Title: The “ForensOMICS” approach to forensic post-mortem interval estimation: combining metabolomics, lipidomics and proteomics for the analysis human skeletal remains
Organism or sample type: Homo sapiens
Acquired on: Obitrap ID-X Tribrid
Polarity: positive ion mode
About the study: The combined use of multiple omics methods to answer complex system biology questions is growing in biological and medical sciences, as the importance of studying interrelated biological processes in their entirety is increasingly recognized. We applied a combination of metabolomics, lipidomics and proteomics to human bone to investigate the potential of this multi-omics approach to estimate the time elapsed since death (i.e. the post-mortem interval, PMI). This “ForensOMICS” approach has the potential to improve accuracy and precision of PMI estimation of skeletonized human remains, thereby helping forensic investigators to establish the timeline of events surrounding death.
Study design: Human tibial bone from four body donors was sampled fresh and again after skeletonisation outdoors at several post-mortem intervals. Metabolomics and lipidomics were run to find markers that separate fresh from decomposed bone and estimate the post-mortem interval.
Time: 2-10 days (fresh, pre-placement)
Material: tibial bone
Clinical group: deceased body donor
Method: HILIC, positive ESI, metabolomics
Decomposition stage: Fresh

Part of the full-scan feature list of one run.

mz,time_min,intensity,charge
245.124,4.96,8.2e4,-
206.045,4.96,4.7e4,-
184.063,4.98,1.6e5,-
582.370,4.99,4.8e4,-
131.081,5.00,5.3e4,-
887.608,5.01,4.8e4,-
173.461,5.02,9.6e4,-
482.323,5.02,7.8e4,-
385.172,5.02,4.8e4,-
596.376,5.05,1.2e5,-
592.316,5.05,1.0e5,-
319.137,5.05,8.3e4,-
297.155,5.05,7.5e4,-
251.185,5.05,7.5e4,-
141.102,5.05,7.2e4,-
355.208,5.05,7.2e4,-
143.117,5.05,6.8e4,-
139.123,5.05,5.3e4,-
379.249,5.05,5.2e4,-
511.828,5.05,5.0e4,-
680.805,5.05,4.9e4,-
757.034,5.05,4.9e4,-
651.455,5.05,4.9e4,-
173.459,5.07,2.6e5,-
145.097,5.07,2.4e5,-
578.077,5.07,1.9e5,-
538.010,5.07,1.5e5,-
427.229,5.07,1.5e5,1
270.144,5.07,1.4e5,-
592.418,5.07,1.4e5,-
607.428,5.07,1.3e5,-
493.984,5.07,1.3e5,-
583.409,5.07,1.0e5,-
449.211,5.07,1.0e5,-
468.389,5.07,8.1e4,-
863.535,5.07,7.6e4,-
521.334,5.07,7.5e4,-
328.266,5.07,7.3e4,-
597.750,5.07,6.9e4,-
422.201,5.07,6.8e4,-
307.137,5.07,6.4e4,-
636.342,5.07,6.4e4,-
641.538,5.07,6.2e4,-
414.321,5.07,5.7e4,-
713.008,5.07,5.7e4,-
549.293,5.07,5.6e4,-
285.155,5.07,5.6e4,-
469.862,5.07,5.5e4,-
330.213,5.07,5.2e4,-
267.144,5.07,5.1e4,-
328.197,5.07,4.8e4,-
553.245,5.08,6.0e4,-
457.211,5.08,4.3e4,-
114.066,5.10,2.1e5,-
117.138,5.10,4.4e4,-
478.190,5.11,2.7e5,-
514.226,5.11,2.2e5,1
548.290,5.11,1.6e5,-
456.208,5.11,1.5e5,-
175.001,5.11,1.1e5,-
475.218,5.11,9.9e4,1
858.600,5.11,8.2e4,-
815.075,5.11,5.1e4,-
776.485,5.11,5.0e4,-
946.152,5.11,4.3e4,-
885.548,5.11,4.3e4,-
593.087,5.12,8.3e4,-
341.181,5.12,6.3e4,-
258.952,5.13,4.7e4,-
138.042,5.14,3.2e5,-
181.009,5.14,1.6e5,-
273.084,5.14,8.2e4,-
842.024,5.14,5.5e4,-
650.264,5.14,5.2e4,-
464.298,5.14,5.0e4,-
110.034,5.14,4.6e4,-
836.085,5.15,2.3e5,1
493.649,5.15,2.1e5,-
513.888,5.15,1.8e5,-
857.597,5.15,1.7e5,-
572.932,5.15,1.1e5,-
583.074,5.15,1.0e5,-
192.138,5.15,9.7e4,-
923.637,5.15,9.7e4,-
317.047,5.15,8.9e4,-
509.219,5.15,8.5e4,-
508.993,5.15,7.8e4,-
636.445,5.15,7.4e4,-
732.460,5.15,6.9e4,-
325.150,5.15,6.8e4,-
567.694,5.15,6.5e4,-
637.113,5.15,6.2e4,-
665.795,5.15,5.3e4,-
754.473,5.15,4.9e4,-
910.122,5.15,4.6e4,-
580.929,5.15,4.6e4,-
640.402,5.15,4.5e4,3
798.499,5.15,4.5e4,-
103.086,5.15,4.3e4,-
250.104,5.16,1.0e5,-
364.159,5.16,4.3e4,-
114.080,5.17,6.5e4,-
114.053,5.17,5.3e4,-
272.086,5.18,1.2e5,-
137.050,5.19,1.5e5,-
624.956,5.19,4.6e4,-
858.098,5.20,1.0e5,-
289.046,5.20,9.1e4,-
114.410,5.20,8.2e4,-
113.723,5.20,7.9e4,3
235.973,5.20,7.3e4,-
291.044,5.20,5.6e4,-
249.106,5.21,2.0e5,-
349.183,5.21,6.6e4,-
173.459,5.21,2.0e5,-
114.050,5.23,8.2e4,-
384.199,5.23,6.5e4,-
539.717,5.23,6.1e4,-
293.121,5.24,1.6e5,-
253.129,5.24,8.2e4,-
611.052,5.24,8.1e4,-
504.264,5.25,1.9e5,1
775.483,5.25,1.6e5,2
174.123,5.25,1.5e5,-
567.360,5.25,1.3e5,3
596.377,5.25,1.1e5,-
612.759,5.25,8.2e4,-
636.779,5.25,8.1e4,-
204.122,5.25,7.7e4,-
627.100,5.25,6.9e4,-
760.462,5.25,6.1e4,-
436.399,5.25,5.2e4,-
910.122,5.25,4.9e4,-
804.487,5.25,4.8e4,-
784.487,5.25,4.7e4,-
638.470,5.27,3.0e5,-
254.117,5.27,2.5e5,1
777.542,5.27,2.2e5,-
709.946,5.27,1.9e5,-
577.743,5.27,1.8e5,1
687.431,5.27,1.7e5,-
271.139,5.27,1.7e5,-
814.574,5.27,1.6e5,-
533.717,5.27,1.6e5,-
537.675,5.27,1.6e5,3
822.070,5.27,1.4e5,-
876.659,5.27,1.4e5,-
554.058,5.27,1.4e5,-
607.093,5.27,1.4e5,-
555.352,5.27,1.4e5,-
902.125,5.27,1.2e5,-
819.509,5.27,1.1e5,1
660.984,5.27,1.1e5,-
523.669,5.27,8.6e4,-
565.360,5.27,7.8e4,-
888.109,5.27,7.2e4,-
945.649,5.27,7.0e4,-
646.969,5.27,6.7e4,-
844.584,5.27,6.7e4,-
710.447,5.27,6.6e4,-
735.021,5.27,6.4e4,-
533.841,5.27,6.2e4,-
866.598,5.27,5.9e4,-
754.473,5.27,5.8e4,-
967.663,5.27,5.4e4,-
305.156,5.27,4.9e4,-
479.642,5.27,4.8e4,-
700.427,5.27,4.6e4,-
242.186,5.27,4.3e4,-
506.392,5.28,8.0e4,-
344.192,5.28,4.6e4,-
349.183,5.29,4.9e4,-
160.108,5.31,4.8e4,-
552.482,5.32,9.4e4,-
721.505,5.32,7.8e4,-
690.994,5.32,7.4e4,-
226.079,5.32,6.7e4,-
722.509,5.32,6.2e4,-
197.092,5.32,5.1e4,-
666.467,5.32,4.7e4,-
461.242,5.32,4.3e4,-
214.118,5.34,1.8e5,-
236.100,5.34,6.6e4,-
397.171,5.34,4.4e4,-
460.238,5.36,1.7e5,-
465.194,5.36,9.9e4,-
337.147,5.39,6.4e4,-
201.134,5.39,5.7e4,-
298.139,5.39,5.4e4,-
247.143,5.39,4.9e4,-
252.095,5.39,4.8e4,-
286.187,5.39,4.4e4,-
121.064,5.41,2.5e5,-
663.452,5.41,5.9e4,-
198.087,5.41,4.5e4,-
323.132,5.42,5.0e4,-
173.461,5.42,4.9e4,-
217.105,5.42,4.5e4,-
749.036,5.45,8.5e4,-
612.425,5.45,8.5e4,-
